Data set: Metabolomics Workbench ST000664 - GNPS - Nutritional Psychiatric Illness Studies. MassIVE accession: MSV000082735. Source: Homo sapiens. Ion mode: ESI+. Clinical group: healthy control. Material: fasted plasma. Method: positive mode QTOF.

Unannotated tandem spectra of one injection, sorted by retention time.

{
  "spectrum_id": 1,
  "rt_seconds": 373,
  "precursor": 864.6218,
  "mz_values": [184.0735, 806.5640, 864.6180],
  "intensity_values": [108, 999, 111]
}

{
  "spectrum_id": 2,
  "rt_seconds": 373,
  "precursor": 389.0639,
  "mz_values": [116.9679, 134.9800, 195.0358, 371.0554, 389.0664],
  "intensity_values": [303, 45, 999, 223, 59]
}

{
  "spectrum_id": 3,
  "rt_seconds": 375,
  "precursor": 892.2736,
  "mz_values": [59.0630, 184.0738, 833.5865, 834.5900, 892.2725],
  "intensity_values": [40, 155, 412, 999, 435]
}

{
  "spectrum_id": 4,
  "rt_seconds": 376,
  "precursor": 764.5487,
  "mz_values": [184.0728, 579.5332, 623.5018, 764.5461],
  "intensity_values": [145, 899, 299, 999]
}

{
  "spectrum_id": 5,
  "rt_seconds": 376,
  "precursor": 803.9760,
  "mz_values": [184.0730, 185.0760, 621.4811, 745.4737, 758.5669, 782.5649, 783.5691, 784.5704],
  "intensity_values": [593, 60, 88, 92, 77, 960, 999, 280]
}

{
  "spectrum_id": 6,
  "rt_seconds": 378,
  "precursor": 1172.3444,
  "mz_values": [184.0743, 721.4730, 745.4629, 745.4878, 758.5717, 759.5533, 780.5526, 781.5571, 782.5657, 804.5503, 805.5516, 828.5520, 1172.3345],
  "intensity_values": [124, 52, 44, 57, 420, 94, 579, 41, 618, 999, 90, 78, 281]
}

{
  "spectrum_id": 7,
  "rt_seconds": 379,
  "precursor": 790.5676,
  "mz_values": [184.0733, 758.5682, 782.5650, 790.5666],
  "intensity_values": [288, 175, 999, 740]
}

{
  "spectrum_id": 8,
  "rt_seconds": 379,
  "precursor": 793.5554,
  "mz_values": [184.0733, 185.0772, 621.4717, 745.4722, 758.5666, 759.5764, 760.5724, 780.5496, 782.5712, 783.5705, 784.5699, 785.5744],
  "intensity_values": [999, 100, 48, 80, 204, 229, 129, 139, 500, 153, 214, 156]
}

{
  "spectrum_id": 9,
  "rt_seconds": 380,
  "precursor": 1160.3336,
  "mz_values": [184.0719, 597.4870, 721.4598, 721.4910, 745.4926, 758.5685, 759.5661, 780.5474, 781.5533, 782.5653, 804.5486, 1160.3373],
  "intensity_values": [89, 62, 42, 77, 46, 771, 55, 999, 89, 379, 513, 429]
}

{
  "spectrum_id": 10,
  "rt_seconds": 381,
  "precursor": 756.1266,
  "mz_values": [125.0020, 184.0739],
  "intensity_values": [43, 999]
}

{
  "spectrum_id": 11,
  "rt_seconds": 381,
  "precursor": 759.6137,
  "mz_values": [86.0983, 125.0006, 184.0733, 184.8514, 184.9632, 185.0759, 497.3416, 757.1334],
  "intensity_values": [49, 110, 999, 52, 65, 398, 56, 228]
}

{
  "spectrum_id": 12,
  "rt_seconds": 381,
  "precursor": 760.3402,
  "mz_values": [125.0001, 184.0734, 185.0764, 186.0782, 758.1318],
  "intensity_values": [60, 999, 487, 229, 94]
}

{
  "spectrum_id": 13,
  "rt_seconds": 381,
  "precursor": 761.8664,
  "mz_values": [184.0741, 185.0769, 186.0784, 187.0810, 759.1320],
  "intensity_values": [999, 489, 387, 57, 60]
}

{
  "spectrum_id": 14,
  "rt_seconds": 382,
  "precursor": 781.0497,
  "mz_values": [146.9806, 184.0727, 185.0767, 186.0791, 465.2324, 575.5000, 576.5079, 597.4842, 598.4899, 621.4832, 721.4786, 722.4799, 745.4880, 758.5717, 759.5742, 760.5741, 761.5755, 762.5851, 781.0526],
  "intensity_values": [114, 999, 131, 61, 67, 146, 103, 824, 309, 64, 759, 479, 63, 546, 617, 609, 390, 81, 70]
}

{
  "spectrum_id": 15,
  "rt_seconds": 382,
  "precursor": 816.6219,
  "mz_values": [184.0735, 758.5673, 816.6199],
  "intensity_values": [144, 999, 141]
}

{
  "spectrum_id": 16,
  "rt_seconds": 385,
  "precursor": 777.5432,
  "mz_values": [184.0716, 319.1901, 443.2510, 478.3268, 479.3362, 490.2991, 502.3278, 503.3298, 575.5026, 576.5040, 579.5309, 637.4196, 649.4201, 649.9298, 664.2601, 719.5917, 737.4286, 737.4678, 758.5632, 759.5662, 775.0403, 777.5386],
  "intensity_values": [35, 8, 11, 102, 7, 9, 129, 12, 60, 7, 27, 16, 47, 12, 17, 11, 17, 9, 55, 16, 7, 999]
}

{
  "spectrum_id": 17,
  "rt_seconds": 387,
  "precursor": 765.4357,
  "mz_values": [184.0731, 579.5317, 580.5348, 623.5013, 624.5034],
  "intensity_values": [44, 291, 886, 89, 999]
}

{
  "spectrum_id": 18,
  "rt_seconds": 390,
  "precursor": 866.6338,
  "mz_values": [184.0737, 808.5833, 866.6352],
  "intensity_values": [109, 999, 150]
}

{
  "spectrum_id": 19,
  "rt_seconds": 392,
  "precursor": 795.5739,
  "mz_values": [184.0733, 579.5328, 623.4968, 654.5500, 747.4882, 778.5560, 784.5823, 785.5826, 786.5838, 787.6009, 795.5788],
  "intensity_values": [240, 999, 90, 51, 121, 127, 733, 121, 70, 56, 488]
}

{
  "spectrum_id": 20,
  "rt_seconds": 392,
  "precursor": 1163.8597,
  "mz_values": [184.0733, 758.5685, 759.5706, 784.5826, 785.5877],
  "intensity_values": [112, 552, 254, 999, 520]
}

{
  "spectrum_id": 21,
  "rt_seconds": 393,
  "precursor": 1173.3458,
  "mz_values": [184.0729, 731.6019, 732.6005, 732.6199, 753.5888, 754.5840, 755.5912, 758.5667, 759.5703, 780.5505, 781.5464, 782.5710, 784.5806, 785.5875, 786.6038, 796.5965, 804.5493, 806.5798, 807.5624, 808.5876, 830.5780, 1173.3407],
  "intensity_values": [246, 351, 148, 111, 346, 96, 93, 594, 133, 610, 168, 327, 999, 563, 92, 98, 233, 284, 216, 421, 222, 688]
}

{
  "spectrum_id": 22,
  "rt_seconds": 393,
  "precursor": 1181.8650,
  "mz_values": [184.0731, 758.5664, 759.5685, 760.5696, 784.5782, 785.5841, 786.5877, 787.5937, 1181.8499],
  "intensity_values": [126, 403, 482, 240, 843, 999, 501, 92, 273]
}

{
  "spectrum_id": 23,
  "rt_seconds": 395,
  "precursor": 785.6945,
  "mz_values": [125.0004, 184.0732, 184.9627, 185.0760, 783.0632],
  "intensity_values": [92, 999, 44, 417, 195]
}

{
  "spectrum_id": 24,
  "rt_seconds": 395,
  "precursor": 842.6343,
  "mz_values": [184.0735, 784.5817, 842.6357],
  "intensity_values": [117, 999, 130]
}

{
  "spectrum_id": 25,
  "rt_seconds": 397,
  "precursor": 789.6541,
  "mz_values": [184.0734, 730.4806, 731.6049],
  "intensity_values": [251, 70, 999]
}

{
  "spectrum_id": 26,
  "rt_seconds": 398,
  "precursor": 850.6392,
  "mz_values": [184.0732, 792.5873, 850.6399],
  "intensity_values": [119, 999, 125]
}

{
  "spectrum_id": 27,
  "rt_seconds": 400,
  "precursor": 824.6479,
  "mz_values": [184.0734, 766.5723],
  "intensity_values": [140, 999]
}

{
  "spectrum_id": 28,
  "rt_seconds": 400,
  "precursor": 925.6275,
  "mz_values": [184.0723, 731.6040, 925.6332],
  "intensity_values": [185, 999, 188]
}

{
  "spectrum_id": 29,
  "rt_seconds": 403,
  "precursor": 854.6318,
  "mz_values": [184.0727, 796.5821, 854.6351],
  "intensity_values": [121, 999, 227]
}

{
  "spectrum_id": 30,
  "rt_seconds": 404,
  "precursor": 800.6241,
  "mz_values": [184.0739, 742.5718, 800.6121],
  "intensity_values": [188, 999, 353]
}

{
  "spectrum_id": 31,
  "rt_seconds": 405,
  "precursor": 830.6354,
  "mz_values": [184.0738, 772.5817, 830.6407],
  "intensity_values": [158, 999, 254]
}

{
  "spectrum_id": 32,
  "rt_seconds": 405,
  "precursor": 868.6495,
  "mz_values": [184.0737, 810.5953, 868.6491],
  "intensity_values": [110, 999, 167]
}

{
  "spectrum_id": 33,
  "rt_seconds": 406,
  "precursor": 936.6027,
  "mz_values": [184.0732, 742.5688, 936.5966],
  "intensity_values": [116, 999, 263]
}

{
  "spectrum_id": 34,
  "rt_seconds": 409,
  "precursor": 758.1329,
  "mz_values": [184.0733, 185.0757],
  "intensity_values": [999, 55]
}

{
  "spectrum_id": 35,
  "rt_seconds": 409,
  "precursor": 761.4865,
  "mz_values": [125.0000, 184.0728, 185.0755, 759.1418],
  "intensity_values": [82, 999, 387, 169]
}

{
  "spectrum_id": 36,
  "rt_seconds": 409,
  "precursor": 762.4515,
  "mz_values": [124.9998, 184.0729, 185.0762, 186.0773, 760.1355],
  "intensity_values": [48, 999, 467, 215, 88]
}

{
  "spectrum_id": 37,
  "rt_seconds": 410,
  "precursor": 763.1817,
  "mz_values": [184.0733, 185.0763, 186.0773],
  "intensity_values": [999, 334, 185]
}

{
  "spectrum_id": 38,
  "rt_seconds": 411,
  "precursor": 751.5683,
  "mz_values": [203.1796, 292.2986, 361.2728, 362.2760, 364.2599, 365.2642, 387.2880, 388.2912, 390.2751, 391.2802, 484.2777, 485.2845, 609.5250, 610.5249, 733.5342],
  "intensity_values": [52, 46, 865, 999, 129, 90, 314, 405, 606, 572, 65, 95, 68, 914, 96]
}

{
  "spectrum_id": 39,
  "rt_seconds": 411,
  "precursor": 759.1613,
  "mz_values": [184.0732, 185.0765],
  "intensity_values": [999, 131]
}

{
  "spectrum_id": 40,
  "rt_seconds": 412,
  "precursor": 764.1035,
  "mz_values": [124.9994, 184.0727, 185.0765, 186.0776, 187.0801, 579.5236, 760.5806, 761.5818],
  "intensity_values": [42, 999, 389, 259, 49, 97, 67, 54]
}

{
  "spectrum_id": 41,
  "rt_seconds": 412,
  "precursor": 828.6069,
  "mz_values": [184.0731, 770.6010, 828.6087],
  "intensity_values": [183, 413, 999]
}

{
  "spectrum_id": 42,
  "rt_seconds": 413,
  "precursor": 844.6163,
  "mz_values": [184.0734, 786.5999],
  "intensity_values": [168, 999]
}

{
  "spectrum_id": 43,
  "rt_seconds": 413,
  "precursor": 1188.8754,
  "mz_values": [184.0736, 760.5787, 761.5856, 762.6021, 770.5887, 770.6188, 771.6069, 772.5962, 782.5666, 783.5620, 786.5953, 787.5981, 788.6185, 808.5828, 810.5981, 811.5987, 812.6005, 832.5761, 834.5935, 835.5964, 856.5917, 1188.8813],
  "intensity_values": [255, 588, 285, 124, 83, 165, 236, 172, 467, 148, 282, 183, 106, 142, 999, 378, 103, 226, 191, 135, 208, 523]
}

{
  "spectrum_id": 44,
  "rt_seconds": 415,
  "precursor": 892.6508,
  "mz_values": [184.0733, 834.5966, 892.6439],
  "intensity_values": [101, 999, 185]
}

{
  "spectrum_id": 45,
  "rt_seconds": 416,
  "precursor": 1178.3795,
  "mz_values": [184.0727, 760.5813, 761.5867, 786.5935, 787.6009, 810.5931, 811.6019, 1178.3662],
  "intensity_values": [133, 873, 75, 999, 136, 944, 81, 42]
}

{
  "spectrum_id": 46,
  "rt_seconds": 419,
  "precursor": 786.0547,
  "mz_values": [125.0001, 184.0731, 524.3698, 784.0725],
  "intensity_values": [82, 999, 66, 187]
}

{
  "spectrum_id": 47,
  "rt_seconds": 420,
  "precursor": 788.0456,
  "mz_values": [125.0002, 184.0728, 185.0759, 785.0716],
  "intensity_values": [77, 999, 326, 56]
}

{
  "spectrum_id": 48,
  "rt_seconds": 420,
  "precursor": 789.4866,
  "mz_values": [184.0733, 185.0762, 186.0774, 787.0684],
  "intensity_values": [999, 423, 299, 54]
}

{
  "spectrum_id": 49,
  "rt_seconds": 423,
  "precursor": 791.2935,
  "mz_values": [164.0089, 184.0730, 185.0763, 186.0776, 187.0782, 506.3613, 605.5456, 606.5490, 629.5708, 649.5085, 650.4921, 650.5180, 748.4993, 774.5986, 786.6068, 787.6115, 788.6205, 789.0656],
  "intensity_values": [49, 999, 480, 607, 166, 53, 66, 442, 70, 96, 51, 338, 145, 63, 215, 178, 51, 60]
}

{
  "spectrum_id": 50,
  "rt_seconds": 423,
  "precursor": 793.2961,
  "mz_values": [184.0734, 651.5302, 652.5371, 758.5658, 782.5741, 786.5986, 787.6064],
  "intensity_values": [431, 181, 999, 293, 389, 424, 78]
}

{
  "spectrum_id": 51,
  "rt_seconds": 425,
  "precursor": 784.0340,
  "mz_values": [184.0731, 185.0756],
  "intensity_values": [999, 53]
}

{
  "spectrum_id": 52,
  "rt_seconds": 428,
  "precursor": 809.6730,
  "mz_values": [146.9813, 184.0737, 604.5355, 625.5160, 626.5175, 749.5054, 750.5096, 786.5984, 787.6012, 807.0301],
  "intensity_values": [42, 999, 87, 62, 379, 59, 530, 124, 56, 40]
}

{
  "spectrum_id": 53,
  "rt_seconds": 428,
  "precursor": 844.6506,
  "mz_values": [184.0739, 786.5969, 844.6493],
  "intensity_values": [112, 999, 136]
}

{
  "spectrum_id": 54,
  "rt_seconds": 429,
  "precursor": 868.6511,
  "mz_values": [184.0738, 810.5995, 868.6522],
  "intensity_values": [101, 999, 181]
}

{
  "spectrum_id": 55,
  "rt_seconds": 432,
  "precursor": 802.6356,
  "mz_values": [184.0731, 744.5846],
  "intensity_values": [241, 999]
}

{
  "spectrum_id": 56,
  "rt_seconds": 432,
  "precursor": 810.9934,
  "mz_values": [184.0733],
  "intensity_values": [999]
}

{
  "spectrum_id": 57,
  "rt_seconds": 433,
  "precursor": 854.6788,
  "mz_values": [184.0729, 796.6131],
  "intensity_values": [117, 999]
}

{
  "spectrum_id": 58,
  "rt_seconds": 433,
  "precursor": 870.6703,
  "mz_values": [184.0735, 812.6106, 870.6635],
  "intensity_values": [100, 999, 139]
}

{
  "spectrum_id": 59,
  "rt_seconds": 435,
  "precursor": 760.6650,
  "mz_values": [125.0004, 184.0734, 185.0766, 742.6252, 758.1838],
  "intensity_values": [42, 999, 277, 81, 51]
}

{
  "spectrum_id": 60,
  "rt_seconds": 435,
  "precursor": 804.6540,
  "mz_values": [184.0731, 746.6027, 804.6534],
  "intensity_values": [143, 999, 161]
}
